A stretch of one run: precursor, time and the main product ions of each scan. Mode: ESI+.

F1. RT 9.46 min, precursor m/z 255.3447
95.0785 58
95.0847 70
95.0909 44
97.0580 56
97.0642 53
99.0831 44
99.0894 53
99.0957 33
107.0770 82
121.0286 56
130.0716 47
131.0804 47
147.0715 42
156.0937 77
157.0948 100
165.0495 46
179.0839 47
183.0749 51

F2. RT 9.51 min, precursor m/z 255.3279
95.0785 33
95.0847 28
100.0399 33
100.0463 39
103.0606 28
105.0624 34
105.0689 27
126.0614 34
135.0804 29
141.0348 59
141.0424 100
141.0499 91
141.0575 51
143.0862 33
143.0938 33
145.9645 30
153.0931 38
155.0718 38
155.0797 34
158.0672 37
158.0752 51
158.0832 32
169.0964 34
171.9743 28
181.0953 41
181.1038 37
199.0931 35
199.1021 32

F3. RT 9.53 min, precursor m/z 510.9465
102.0509 31
107.0441 55
107.0507 50
107.0572 31
107.0704 27
123.1055 39
123.1125 46
123.1196 32
125.1361 29
134.0490 27
137.0881 27
147.1023 34
151.0881 31
151.0959 31
226.1576 28
230.0807 48
230.0904 39
328.3342 33
378.2979 28
411.6757 100
411.7273 37
411.7530 100
507.3044 45
507.3187 47
507.3329 48
507.3473 41
508.3062 37
508.3205 39

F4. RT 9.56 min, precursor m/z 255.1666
95.0847 47
95.9350 56
95.9413 56
99.0641 49
99.0704 54
120.0385 49
131.0731 78
131.0804 100
131.0876 64
141.0348 46
141.0424 63
141.0499 56
141.0575 54
144.0831 49
146.1026 51
154.9532 47
159.0749 63
159.0829 83
159.0909 53
167.9916 46
171.9576 54
171.9660 78
171.9743 49
174.9688 49
195.9691 47
195.9780 46
208.1001 51
208.1093 51

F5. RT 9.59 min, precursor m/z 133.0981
111.0228 100

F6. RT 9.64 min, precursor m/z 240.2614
95.0785 82
95.0847 97
96.0906 85
96.0968 87
100.1035 72
102.1150 74
102.1214 85
109.0244 67
115.0537 69
117.0652 95
117.0720 90
129.0596 72
129.0668 100
130.0716 72
130.0789 67
143.0710 92
143.0786 85
157.0869 69
157.0948 95
160.0778 69
160.0858 67
161.1321 67
161.1402 69
191.0922 69
197.9835 97
197.9924 79
206.0803 79
206.0895 72

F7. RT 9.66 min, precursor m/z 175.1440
95.0352 44
95.0414 100
95.0476 100
95.0538 41

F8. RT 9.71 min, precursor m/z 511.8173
109.0973 24
125.1361 15
153.1245 16
160.0697 30
171.0926 19
221.0862 15
227.0180 15
227.1807 20
411.6757 42
411.7530 28
507.3044 100
507.4188 16
508.3205 50
508.3921 19
509.2803 24

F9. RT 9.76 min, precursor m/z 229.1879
98.9504 42
98.9567 31
109.0973 100
119.0663 65
130.0499 47
133.1095 65
137.0658 47
159.1069 55

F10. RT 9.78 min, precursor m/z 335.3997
102.1279 100
103.1186 24
107.0572 21
109.1040 26
121.0495 19
150.0049 26
154.9057 19
156.0937 24
161.0918 18
163.1052 20
169.9730 27
171.1175 28
199.0125 21
240.2576 58
267.1770 32
333.2664 20

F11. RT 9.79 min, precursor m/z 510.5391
95.0785 30
95.0847 31
119.0802 44
123.1125 46
125.1290 30
133.0875 36
145.1064 22
171.1092 53
175.0697 26
175.1453 25
188.0841 22
227.1711 43
228.1677 33
229.1857 27
238.1164 26
255.1694 100
265.1152 29
361.2141 49
411.6757 45
411.7530 41
507.3186 37

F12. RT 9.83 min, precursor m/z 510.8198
119.0871 84
124.0727 29
133.0802 83
134.0932 52
157.0948 47
172.1076 29
173.0921 51
187.0751 38
209.1183 47
221.1240 35
237.1081 35
248.1173 29
255.1592 61
255.1795 62
256.1239 44
256.1747 46
289.0975 30
411.6757 100
411.7530 75
425.2909 41
427.2184 29
507.3186 69

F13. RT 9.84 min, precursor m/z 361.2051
102.0894 53
125.0935 45
157.1028 51
163.0890 34
169.1047 34
175.1201 34
190.1452 36
213.1510 40
217.1472 48
281.0448 36
333.2780 41
342.2654 100
358.3711 64
359.2131 35
359.3576 33

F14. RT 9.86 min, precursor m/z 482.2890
107.0441 51
107.0507 58
107.0835 35
110.0946 32
110.1013 33
133.0802 34
133.0875 44
199.1021 32
199.1111 33
201.1055 33
201.1145 36
207.0479 30
207.0570 31
217.0443 39
217.0537 33
225.1749 32
241.0852 34
241.0951 39
253.1343 29
253.1444 60
253.1545 60
253.1646 30
253.2253 30
254.0952 42
254.1053 41
259.1821 29
411.6757 100
411.7530 80

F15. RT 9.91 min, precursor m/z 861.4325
188.0667 54
188.0754 38
217.0630 43
217.0724 46
227.1711 76
227.1807 100
227.1902 74
255.1592 40
255.1694 38
298.3270 45
298.3380 59
298.3490 38
321.2267 48
321.2381 43
323.2217 44
323.2332 41
411.6757 92
411.7530 51
498.2758 48
498.2900 44
527.2365 38
527.2510 65
527.2656 93
527.2802 96
527.2948 73
527.3094 39
649.8331 85
649.8655 62

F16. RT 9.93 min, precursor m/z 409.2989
95.0785 70
95.0847 100
95.0909 75
119.0871 53
121.0915 58
121.0985 49
131.0803 46
131.0876 67
131.0949 46
133.0948 57
133.1022 82
133.1095 56
143.0786 52
147.1254 49
149.1195 49
149.1273 47
157.1028 64
157.1107 46
173.0838 47
181.0867 47
181.0953 47
184.1161 45
199.1379 59
199.1469 62
199.1559 52
223.1496 55
270.1437 52
270.1542 49

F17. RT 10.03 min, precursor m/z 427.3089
95.0723 61
95.0785 100
95.0847 90
95.0909 48
105.0624 51
105.0689 53
107.0835 61
107.0901 45
109.0575 45
109.0642 47
109.0973 75
109.1040 78
121.0984 53
121.1054 51
145.0987 58
145.1064 45
147.0637 53
147.0714 75
147.0791 69
149.1273 45
159.0669 47
159.0749 57
159.1069 54
159.1150 77
159.1230 62
171.1092 44
173.0838 45
411.6757 44

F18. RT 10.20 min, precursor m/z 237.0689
95.0785 52
95.0847 76
95.0909 48
105.0559 54
105.0624 58
111.0362 54
111.0429 85
111.0496 63
117.0652 87
117.0720 66
122.0718 58
122.0788 55
128.0586 91
128.0658 96
138.0490 48
141.0574 51
141.0650 76
141.0725 51
142.0624 58
142.0700 100
142.0776 90
142.1003 49
150.0827 49
150.0905 55
159.0749 84
159.0829 79
189.1220 49
206.0986 60

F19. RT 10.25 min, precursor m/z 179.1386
102.1150 63
102.1214 100
102.1279 70
125.1503 40

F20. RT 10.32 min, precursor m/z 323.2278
96.9329 44
96.9391 44
97.0642 39
97.0705 50
102.1214 71
105.0754 35
107.0835 74
109.0642 100
123.0843 81
133.0509 33
136.1084 43
137.1253 33
157.1346 33
179.1349 78
186.2161 35
187.1359 36
235.1465 71
302.0241 53

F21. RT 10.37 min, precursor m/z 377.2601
95.0785 71
95.0847 100
95.0909 69
97.0955 42
97.1018 44
97.1080 38
97.1143 32
106.0738 34
107.0769 45
107.0835 75
107.0901 57
109.0973 57
109.1040 83
109.1106 58
110.1013 45
110.1079 42
112.0759 44
112.0826 54
123.1055 54
123.1125 72
123.1196 38
135.1099 29
135.1173 41
135.1247 50
135.1321 37
139.0957 31
139.1031 33
148.1130 29

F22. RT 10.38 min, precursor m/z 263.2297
95.0476 38
95.0723 45
95.0785 97
95.0847 100
95.0909 54
99.0009 39
99.0072 35
102.1150 42
107.0507 38
107.0572 49
107.0769 55
107.0835 72
107.0901 42
109.0907 45
109.0973 56
109.1040 52
109.1106 42
142.0700 34
142.0776 37
151.0646 34
151.0724 42
192.1032 38
192.1120 45
198.0282 34
198.0371 37
207.1210 38
207.1301 38
218.1873 37

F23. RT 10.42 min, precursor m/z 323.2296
95.0723 47
95.0785 95
95.0847 100
95.0909 64
95.0971 32
107.0835 26
109.0973 42
121.1054 24
125.9829 20
131.0876 23
133.0655 82
133.1022 38
134.0637 22
142.0700 19
157.0948 23
171.0760 23
173.1005 19
179.1349 38
186.2161 51
199.1200 19

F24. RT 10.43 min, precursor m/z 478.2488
95.0847 36
107.0441 46
107.0507 40
125.1219 39
125.1290 38
131.0949 36
133.0875 45
133.0948 57
133.1022 54
133.1095 38
157.1028 39
157.1107 42
171.0511 35
171.0594 37
223.0452 37
223.0547 46
227.1424 37
243.1209 35
243.1308 38
255.1592 51
255.1694 41
334.1365 37
334.1481 37
371.2040 45
371.2162 66
371.2285 56
411.6757 100
411.7530 71

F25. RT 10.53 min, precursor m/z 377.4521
95.0723 43
95.0785 94
95.0847 100
95.0909 66
96.0781 33
96.0844 65
96.0906 64
96.0968 32
97.0767 34
102.1214 48
102.1279 39
107.0769 34
107.0835 42
107.0901 32
109.0907 49
109.0973 61
109.1040 35
110.1013 49
110.1079 38
122.0929 53
122.0999 58
133.0948 32
133.1022 40
134.0931 41
134.1005 43
157.0789 35
157.0869 43
207.1758 32

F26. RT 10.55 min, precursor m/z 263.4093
95.0723 56
95.0785 93
95.0847 100
95.0909 66
97.0955 23
97.1018 41
97.1080 32
98.9756 41
98.9820 41
98.9883 31
109.0907 52
109.0973 68
109.1040 43
110.0946 32
110.1013 31
119.0802 27
119.0871 30
121.0915 27
121.0984 31
143.0178 26
149.1195 27
149.1273 36
149.1350 23
165.1392 32
172.0243 29
183.0835 34
183.0921 34
239.1367 27

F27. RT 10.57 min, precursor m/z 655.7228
102.1279 32
103.1315 36
108.0848 31
115.0946 32
133.0729 29
133.0802 43
133.0875 61
133.0948 41
145.0911 33
145.0987 29
155.1351 36
181.1124 29
187.0751 34
218.2060 28
218.2154 29
228.0909 30
229.2049 29
256.0629 29
296.2355 30
310.0902 37
323.2103 38
323.2217 39
325.2344 35
411.6757 100
411.7530 69
649.8331 66
649.8655 69
649.9626 34

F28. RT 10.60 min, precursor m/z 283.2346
95.0723 67
95.0785 100
95.0847 81
95.0909 35
101.9675 33
101.9739 34
102.1214 39
102.1279 38
121.0984 36
121.1054 30
121.1124 39
121.1194 66
121.1264 60
142.0851 30
156.0778 33
162.1252 44
162.1333 40
171.0344 32
172.9585 41
172.9668 38
174.0460 38
174.0543 42
189.0434 51
189.0521 49
227.0180 34
227.0275 38
229.1761 33
229.1857 31

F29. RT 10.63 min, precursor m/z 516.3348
97.0955 30
117.0651 34
121.0984 31
133.0582 31
133.0655 30
147.1176 33
147.1254 36
151.1271 30
173.1005 28
179.1349 29
185.1257 57
185.1344 56
185.1430 30
201.1505 29
203.1732 31
211.1344 31
211.1436 47
211.1529 41
253.1949 31
297.1216 30
342.2418 36
342.2536 30
347.2416 30
411.6757 100
411.7530 96
436.2974 30
436.3107 30
471.9250 34

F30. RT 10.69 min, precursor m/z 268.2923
107.0507 61
109.0973 65
119.0802 49
138.0639 71
143.0785 55
153.0931 63
154.9848 65
155.0164 82
155.8795 49
155.9429 65
166.0791 53
181.0782 100
181.1038 61
199.1379 45
209.1367 43
223.1211 57

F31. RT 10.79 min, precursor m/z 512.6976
95.0352 28
95.0414 77
95.0476 100
95.0538 81
95.0600 41
95.0661 20
95.0785 20
95.0847 24
102.1214 33
102.1279 42
102.1343 32
107.0441 23
107.0507 28
135.1026 39
135.1099 52
135.1173 38
147.1099 19
201.1325 25
201.1415 21
213.1417 20
213.1509 24
306.2217 20
306.2328 23
306.2439 20
323.2331 27
323.2445 27
411.6757 31
411.7530 22

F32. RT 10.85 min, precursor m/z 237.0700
102.1214 45
103.0541 52
105.0689 78
114.9924 46
115.0537 74
117.0651 41
119.0733 64
124.0727 68
129.0668 39
130.9568 45
141.0725 100
142.0700 93
145.0911 42
147.1099 48
153.0459 54
157.1187 39

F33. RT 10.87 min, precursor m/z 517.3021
95.0847 48
95.0909 59
97.0329 35
99.0831 36
107.0441 37
119.0733 42
119.0802 36
133.0509 45
179.0584 59
179.0669 52
197.0641 42
197.0731 54
199.0842 35
206.1077 36
221.0579 38
221.0673 38
237.0592 43
237.0689 82
237.0787 90
237.0885 63
239.0974 38
239.1072 44
295.1653 39
295.1762 37
309.2074 38
327.2188 37
411.6757 100
411.7530 68

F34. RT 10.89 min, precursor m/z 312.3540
95.0723 20
95.0785 21
95.0847 16
101.0589 19
102.1150 24
102.1214 42
102.1279 40
102.1343 28
115.0196 19
115.0264 26
115.0332 17
129.0668 21
137.9669 17
142.0700 24
142.0775 26
145.0987 21
151.9715 19
173.0921 19
189.0347 36
189.0434 58
189.0521 44
189.0609 19
195.1076 17
196.1113 19
196.1202 19
203.1008 19
219.0888 17
312.3534 100

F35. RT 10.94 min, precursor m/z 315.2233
95.0785 22
95.0847 26
95.0909 22
97.0892 32
97.0955 56
97.1018 51
97.1080 25
102.1150 36
102.1214 85
102.1279 100
102.1343 58
102.1407 25
103.1251 19
103.1315 26
103.1380 17
107.0769 19
107.0835 28
107.0901 17
111.1098 14
131.0803 14
149.1195 16
149.1273 25
149.1350 19
155.9905 19
155.9984 15
189.0347 21
189.0434 24
189.0521 16

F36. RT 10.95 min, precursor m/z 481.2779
107.0375 41
107.0441 35
107.0507 32
107.0835 30
107.0901 35
121.0915 55
121.0984 53
121.1054 31
159.0669 31
159.0749 45
159.0829 35
166.0546 41
166.0627 46
171.1092 41
171.1175 30
185.1257 44
185.1344 33
187.1533 33
227.0371 31
228.1005 31
281.0341 31
304.1913 33
321.1014 33
332.1427 37
411.6757 66
411.7530 100
464.3673 31
481.2837 55

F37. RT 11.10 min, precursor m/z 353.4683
95.0723 30
95.0785 60
95.0847 67
95.0909 47
96.0844 25
97.0892 47
97.0955 97
97.1018 100
97.1080 62
102.1214 42
102.1279 52
102.1343 30
107.0769 44
107.0835 63
107.0901 42
109.0841 31
109.0907 56
109.0973 71
109.1040 60
109.1106 30
111.1098 45
111.1165 44
119.0802 25
119.0871 24
121.0984 23
133.0948 39
133.1022 32
147.1176 23

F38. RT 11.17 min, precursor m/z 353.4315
95.0723 41
95.0785 92
95.0847 100
95.0909 61
97.0580 47
97.0642 57
97.0892 42
97.0955 90
97.1018 92
97.1080 53
102.1150 35
102.1214 64
102.1278 52
105.0559 36
105.0624 73
105.0689 83
105.0754 48
109.0973 62
109.1040 78
109.1106 55
119.0802 62
119.0871 53
123.1125 47
123.1196 46
149.1273 62
149.1350 61
228.0238 41
228.0334 52

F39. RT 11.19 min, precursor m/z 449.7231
95.0785 47
95.0847 42
107.0441 39
107.0507 40
119.0802 33
133.0582 38
133.0655 42
133.0728 50
133.0802 57
133.0875 58
133.0948 39
133.1022 32
147.0637 44
147.0714 36
165.1474 33
165.1555 32
185.1344 34
185.1430 41
197.1265 36
197.1355 32
214.0791 32
237.1178 33
356.2342 40
356.2461 57
356.2581 37
411.6757 100
411.7530 53
427.3102 33

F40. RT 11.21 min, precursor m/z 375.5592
95.0785 60
95.0847 74
95.0909 45
109.0973 54
155.0797 49
157.0948 100
158.1231 27
181.0952 38
183.1092 39
195.1076 30
197.1265 35
221.1240 46
223.1401 49
235.1465 45
237.1570 54
249.1488 59
250.1623 46
251.1678 42
252.1652 41

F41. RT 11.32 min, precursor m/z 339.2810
95.0785 35
95.0847 44
95.0909 29
97.0642 23
97.0705 25
97.0955 23
102.1150 24
102.1214 78
102.1278 100
102.1343 73
102.1407 46
105.0689 27
105.0885 26
133.0948 23
133.1022 24
134.9771 22
134.9845 23
147.0791 22
160.9709 34
160.9790 45
160.9870 32
176.9908 24
176.9992 22
188.9735 23
188.9823 33
188.9910 22
204.9968 26
205.0059 22

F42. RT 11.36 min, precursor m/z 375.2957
97.0892 34
97.0955 39
107.0901 36
109.0973 90
111.0763 53
119.0802 100
157.0948 40
158.0992 48
171.1092 36
183.1006 45
195.1165 49
208.1184 44
222.1356 48
223.1401 46
235.1465 47
250.1522 77
251.1577 37
253.1949 36

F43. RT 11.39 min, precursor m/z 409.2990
95.0723 78
95.0785 100
95.0847 94
95.0909 66
97.0955 67
97.1018 58
107.0769 85
107.0835 96
107.0901 52
119.0802 47
133.1022 47
169.0882 51
173.0838 63
173.0921 73
173.1255 60
173.1339 66
228.1293 49
228.1389 49
229.1472 76
229.1568 81
229.1664 55
231.1609 60
231.1705 52
267.1666 61
267.1769 50
283.1461 66
283.1568 71
409.2952 71

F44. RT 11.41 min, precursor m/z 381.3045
95.0785 24
95.0847 42
95.0909 46
95.0971 31
105.0885 26
109.0907 50
109.0973 100
109.1040 94
109.1106 42
119.0871 27
121.0984 28
128.0730 33
137.1253 29
145.0987 26
149.1350 30
157.0869 25
157.0948 49
157.1028 50
157.1107 31
158.0992 36
158.1071 41
215.9976 25
216.0070 28
250.1321 24
250.1422 24
299.2491 24
379.4227 26
381.3054 26

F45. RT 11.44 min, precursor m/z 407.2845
97.0955 22
97.1018 25
107.0638 29
107.0901 23
125.1361 23
133.0948 24
161.0676 21
173.0921 50
194.1065 21
223.1401 32
225.1654 20
235.1367 33
236.1507 100
237.1472 43
254.1559 23
281.1299 22
282.1531 70
284.1623 40
321.1584 28

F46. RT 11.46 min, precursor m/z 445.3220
95.0847 37
107.0901 54
109.0907 59
123.0491 37
125.1290 61
147.1099 60
159.0749 52
161.0837 45
163.0322 43
173.0921 37
185.1257 67
187.1446 55
189.0783 61
198.0818 45
214.1628 52
217.1846 44
219.1264 51
301.1748 36
303.2173 100
411.6757 69
411.7530 54

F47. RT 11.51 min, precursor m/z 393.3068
95.0785 40
95.0847 32
109.0973 58
123.1125 30
143.0785 39
183.1092 48
209.1183 41
211.1344 38
213.1231 33
215.1305 48
221.1334 55
223.1401 91
227.1423 69
241.1542 74
249.1588 100
250.1623 33
267.1666 36
268.1744 72

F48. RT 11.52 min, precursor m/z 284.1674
95.0785 72
95.0847 51
96.0906 64
105.0754 74
105.0819 62
109.0973 62
109.1040 83
109.1106 47
115.9615 64
115.9683 70
133.0948 64
133.1022 55
158.0992 57
159.1069 98
159.1149 100
159.1230 51
159.9653 60
161.0837 53
167.0791 60
167.1612 60
167.1694 57
171.1092 51
174.0376 53
180.9927 70
181.0012 62
184.1161 60
189.0434 53
216.0163 49

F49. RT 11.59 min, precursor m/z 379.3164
95.0847 91
95.0909 83
97.0955 60
97.1018 64
109.1040 58
121.0914 64
121.0984 66
121.1054 66
133.1022 68
153.1245 66
157.0152 55
157.0709 66
157.0789 66
157.1266 70
157.1346 68
186.1468 68
199.1469 58
200.0262 64
209.1275 62
209.1366 72
211.1436 79
211.1529 100
211.1621 57
221.1617 55
252.1753 64
350.2422 66
350.2540 58
375.2898 57

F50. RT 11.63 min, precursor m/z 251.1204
95.0723 40
95.0785 74
95.0847 63
96.0781 30
96.0844 60
96.0906 51
102.1278 100
139.0732 77
157.0948 70
171.9659 53
224.9843 65

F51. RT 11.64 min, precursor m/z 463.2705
107.0769 26
109.0641 30
121.0984 23
135.1173 17
171.1092 16
173.0754 17
206.1168 19
209.1183 21
213.0304 17
221.2090 16
315.2334 47
316.2378 22
355.2160 100
356.1982 33
373.2379 25
411.6756 64
411.7530 43
411.8174 17
460.3524 24

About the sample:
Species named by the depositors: Fungi
Instrument: micrOTOF
Preparation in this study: Crude extracts of fungal pure cultures analysed by UPLC-HR-ESI-MS/MS on a micrOTOF instrument.
Study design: Crude extracts of fungal strains isolated from the root endosphere of various plant species across Europe were profiled by UPLC-HR-ESI-MS/MS for chemotaxonomy. Each run is a different strain grown in pure culture, so there is no designed comparison between conditions.
Setting: root endosphere of plants, Europe
Method: UPLC-HR-ESI-MS/MS micrOTOF
Material: crude extract of pure culture
Study: Metabolomics-based chemotaxonomy of root endophytic fungi - UPLC-HR-ESI-MS/MS dataset
Accession: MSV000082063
